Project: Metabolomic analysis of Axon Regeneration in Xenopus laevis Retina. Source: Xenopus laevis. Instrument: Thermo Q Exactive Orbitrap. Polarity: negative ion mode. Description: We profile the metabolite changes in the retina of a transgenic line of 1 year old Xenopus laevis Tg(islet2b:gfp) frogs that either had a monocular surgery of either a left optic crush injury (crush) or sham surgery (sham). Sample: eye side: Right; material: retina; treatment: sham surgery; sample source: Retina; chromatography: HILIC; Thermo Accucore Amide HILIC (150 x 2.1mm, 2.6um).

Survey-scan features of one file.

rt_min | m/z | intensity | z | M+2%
3.20 | 245.7930 | 9.6e3 | - | -
3.20 | 518.0750 | 9.3e3 | - | -
3.20 | 87.7257 | 9.3e3 | - | -
3.20 | 350.0084 | 8.9e3 | - | -
3.20 | 182.0221 | 8.2e3 | - | -
3.20 | 296.9819 | 7.7e3 | - | -
3.20 | 87.7276 | 7.6e3 | - | -
3.20 | 206.7894 | 7.3e3 | - | -
3.20 | 91.8755 | 6.5e3 | - | -
3.22 | 148.9517 | 3.2e4 | - | -
3.22 | 224.9826 | 1.4e4 | - | -
3.22 | 84.9894 | 1.3e4 | - | -
3.22 | 226.9783 | 7.0e3 | - | -
3.26 | 172.8674 | 1.1e5 | - | -
3.26 | 127.8965 | 8.7e4 | - | -
3.26 | 182.8963 | 8.7e4 | - | -
3.26 | 155.9699 | 7.9e4 | - | -
3.26 | 312.7320 | 6.3e4 | - | -
3.26 | 132.8694 | 6.0e4 | - | -
3.26 | 231.9319 | 5.8e4 | - | -
3.26 | 204.9440 | 5.6e4 | - | -
3.26 | 244.8071 | 5.5e4 | - | -
3.26 | 172.0929 | 5.0e4 | - | -
3.26 | 144.8942 | 4.1e4 | - | -
3.26 | 188.9328 | 4.1e4 | - | -
3.26 | 126.8802 | 3.8e4 | - | -
3.26 | 314.7298 | 3.8e4 | - | -
3.26 | 180.8131 | 3.7e4 | - | -
3.26 | 229.7912 | 3.7e4 | - | -
3.26 | 128.8773 | 3.4e4 | - | -
3.26 | 145.9410 | 3.3e4 | - | -
3.26 | 192.9286 | 3.3e4 | - | -
3.26 | 144.8928 | 3.0e4 | - | -
3.26 | 267.7485 | 2.8e4 | - | -
3.26 | 310.7340 | 2.7e4 | - | -
3.26 | 172.0270 | 2.6e4 | - | -
3.26 | 207.9185 | 2.5e4 | - | -
3.26 | 169.8736 | 2.5e4 | - | -
3.26 | 248.8874 | 2.4e4 | - | -
3.26 | 98.9058 | 2.4e4 | - | -
3.26 | 172.1115 | 2.3e4 | - | -
3.26 | 269.7467 | 2.2e4 | - | -
3.26 | 248.8026 | 1.9e4 | - | -
3.26 | 135.0750 | 1.7e4 | - | -
3.26 | 139.8961 | 1.6e4 | - | -
3.26 | 108.9346 | 1.4e4 | - | -
3.26 | 121.9122 | 1.2e4 | - | -
3.26 | 159.8662 | 1.2e4 | - | -
3.26 | 100.9028 | 1.1e4 | - | -
3.26 | 215.8685 | 1.0e4 | - | -
3.26 | 231.8293 | 8.7e3 | - | -
3.26 | 131.0354 | 7.1e3 | - | -
3.34 | 189.8574 | 5.9e4 | - | -
3.36 | 144.9909 | 6.3e4 | - | -
3.36 | 68.9944 | 5.6e4 | - | -
3.36 | 107.9927 | 3.0e4 | - | -
3.36 | 139.0010 | 2.4e4 | - | -
3.36 | 180.8774 | 7.2e3 | - | -
3.36 | 181.8602 | 6.7e3 | - | -
3.36 | 112.9810 | 6.3e3 | - | -
3.38 | 138.8592 | 7.4e4 | - | -
3.38 | 197.8123 | 1.4e4 | - | -
3.40 | 128.9586 | 2.3e4 | - | -
3.43 | 173.0845 | 1.1e5 | - | -
3.43 | 159.8687 | 5.6e4 | - | -
3.43 | 172.0914 | 5.6e4 | - | -
3.43 | 224.8033 | 2.6e4 | - | -
3.43 | 172.1099 | 1.3e4 | - | -
3.43 | 172.0632 | 1.2e4 | - | -
3.43 | 138.0045 | 1.0e4 | - | -
3.43 | 288.0875 | 8.9e3 | - | -
3.43 | 299.1001 | 6.0e3 | - | -
3.45 | 123.9011 | 1.1e5 | - | -
3.45 | 139.0010 | 4.8e4 | - | -
3.45 | 135.9701 | 4.5e4 | - | -
3.45 | 789.5163 | 9.1e3 | - | -
3.45 | 195.8169 | 8.3e3 | - | -
3.45 | 130.9916 | 7.6e3 | - | -
3.50 | 159.8687 | 1.1e5 | - | -
3.50 | 441.6818 | 9.7e4 | - | -
3.50 | 166.8325 | 9.5e4 | - | -
3.50 | 336.0782 | 8.9e4 | 1 | -
3.50 | 135.9701 | 8.8e4 | - | -
3.50 | 172.8672 | 8.5e4 | - | -
3.50 | 191.8547 | 8.1e4 | - | -
3.50 | 68.9945 | 8.0e4 | - | -
3.50 | 178.8149 | 8.0e4 | - | -
3.50 | 421.2272 | 8.0e4 | 1 | -
3.50 | 345.1837 | 7.1e4 | 1 | -
3.50 | 298.0967 | 7.0e4 | - | -
3.50 | 439.6848 | 7.0e4 | - | -
3.50 | 105.0182 | 6.9e4 | - | -
3.50 | 232.1091 | 6.8e4 | 1 | -
3.50 | 260.1408 | 6.8e4 | 1 | -
3.50 | 224.8033 | 6.8e4 | - | -
3.50 | 203.7987 | 6.5e4 | - | -
3.50 | 257.8195 | 6.4e4 | - | -
3.50 | 255.8223 | 6.2e4 | - | -
3.50 | 214.8798 | 6.2e4 | - | -
3.50 | 186.0015 | 6.1e4 | - | -
3.50 | 110.9989 | 6.0e4 | - | -
3.50 | 209.8335 | 6.0e4 | - | -
3.50 | 328.1282 | 6.0e4 | 1 | -
3.50 | 300.0971 | 5.9e4 | - | -
3.50 | 309.9587 | 5.7e4 | - | -
3.50 | 176.8168 | 5.7e4 | - | -
3.50 | 246.1249 | 5.4e4 | 1 | -
3.50 | 314.1126 | 5.4e4 | - | -
3.50 | 105.9593 | 5.3e4 | - | -
3.50 | 418.0813 | 5.1e4 | 1 | -
3.50 | 270.0655 | 5.0e4 | - | -
3.50 | 284.0812 | 4.9e4 | - | -
3.50 | 197.8027 | 4.8e4 | - | -
3.50 | 222.0802 | 4.8e4 | 1 | 37
3.50 | 118.0036 | 4.5e4 | - | -
3.50 | 293.0896 | 4.4e4 | - | -
3.50 | 153.9913 | 4.2e4 | - | -
3.50 | 437.6878 | 4.1e4 | - | -
3.50 | 221.8522 | 4.0e4 | - | -
3.50 | 126.9349 | 3.9e4 | - | -
3.50 | 443.6788 | 3.9e4 | - | -
3.50 | 231.0710 | 3.9e4 | - | -
3.50 | 219.8551 | 3.8e4 | - | -
3.50 | 195.8058 | 3.7e4 | - | -
3.50 | 352.0731 | 3.6e4 | - | -
3.50 | 178.8798 | 3.5e4 | - | -
3.50 | 249.0995 | 3.4e4 | - | -
3.50 | 298.9433 | 3.3e4 | - | -
3.50 | 243.7552 | 3.3e4 | - | -
3.50 | 138.0047 | 3.1e4 | - | -
3.50 | 321.1030 | 3.1e4 | - | -
3.50 | 259.8164 | 2.9e4 | - | -
3.50 | 445.6759 | 2.9e4 | - | -
3.50 | 258.9849 | 2.8e4 | - | -
3.50 | 594.3229 | 2.8e4 | - | -
3.50 | 162.9021 | 2.7e4 | - | -
3.50 | 318.0874 | 2.6e4 | - | -
3.50 | 114.9888 | 2.6e4 | - | -
3.50 | 177.8441 | 2.6e4 | - | -
3.50 | 211.8056 | 2.6e4 | - | -
3.50 | 121.0033 | 2.5e4 | - | -
3.50 | 235.9260 | 2.5e4 | - | -
3.50 | 368.0844 | 2.5e4 | - | -
3.50 | 239.7603 | 2.5e4 | - | -
3.50 | 287.0782 | 2.4e4 | - | -
3.50 | 209.0614 | 2.4e4 | - | -
3.50 | 182.9880 | 2.4e4 | - | -
3.50 | 188.9325 | 2.4e4 | - | -
3.50 | 469.7136 | 2.4e4 | - | -
3.50 | 408.1796 | 2.3e4 | - | -
3.50 | 219.0906 | 2.3e4 | - | -
3.50 | 141.8671 | 2.3e4 | - | -
3.50 | 252.1089 | 2.2e4 | - | -
3.50 | 265.1482 | 2.2e4 | - | -
3.50 | 202.8021 | 2.2e4 | - | -
3.50 | 300.0316 | 2.1e4 | - | -
3.50 | 433.2363 | 2.1e4 | - | -
3.50 | 215.7998 | 2.1e4 | - | -
3.50 | 157.8623 | 2.1e4 | - | -
3.50 | 467.7161 | 2.0e4 | - | -
3.50 | 131.0354 | 2.0e4 | - | -
3.50 | 311.1690 | 2.0e4 | - | -
3.50 | 436.0719 | 1.9e4 | - | -
3.50 | 179.8412 | 1.9e4 | - | -
3.50 | 195.8041 | 1.8e4 | - | -
3.50 | 272.0626 | 1.7e4 | - | -
3.50 | 103.0138 | 1.7e4 | - | -
3.50 | 259.0013 | 1.6e4 | - | -
3.50 | 438.2436 | 1.6e4 | - | -
3.50 | 264.1358 | 1.6e4 | - | -
3.50 | 87.7241 | 1.5e4 | - | -
3.50 | 115.0026 | 1.5e4 | - | -
3.50 | 254.0123 | 1.5e4 | - | -
3.50 | 225.8972 | 1.4e4 | - | -
3.50 | 409.1919 | 1.4e4 | - | -
3.50 | 130.9557 | 1.4e4 | - | -
3.50 | 429.1454 | 1.4e4 | - | -
3.50 | 203.8440 | 1.4e4 | - | -
3.50 | 419.2209 | 1.4e4 | - | -
3.50 | 423.2076 | 1.3e4 | - | -
3.50 | 135.9121 | 1.2e4 | - | -
3.50 | 135.0749 | 1.2e4 | - | -
3.50 | 87.7219 | 1.2e4 | - | -
3.50 | 287.1517 | 1.2e4 | - | -
3.50 | 379.1087 | 1.2e4 | - | -
3.50 | 471.7102 | 1.2e4 | - | -
3.50 | 251.1152 | 1.2e4 | - | -
3.50 | 518.0748 | 1.1e4 | - | -
3.50 | 231.8182 | 1.1e4 | - | -
3.50 | 413.6505 | 1.1e4 | - | -
3.50 | 87.7248 | 1.1e4 | - | -
3.50 | 158.0716 | 1.1e4 | - | -
3.50 | 259.0437 | 1.0e4 | - | -
3.50 | 206.7892 | 9.9e3 | - | -
3.50 | 332.9226 | 9.6e3 | - | -
3.50 | 222.8112 | 9.0e3 | - | -
3.50 | 87.7255 | 8.9e3 | - | -
3.50 | 276.1105 | 8.8e3 | - | -
3.50 | 248.9733 | 8.4e3 | - | -
3.50 | 512.2959 | 8.1e3 | - | -
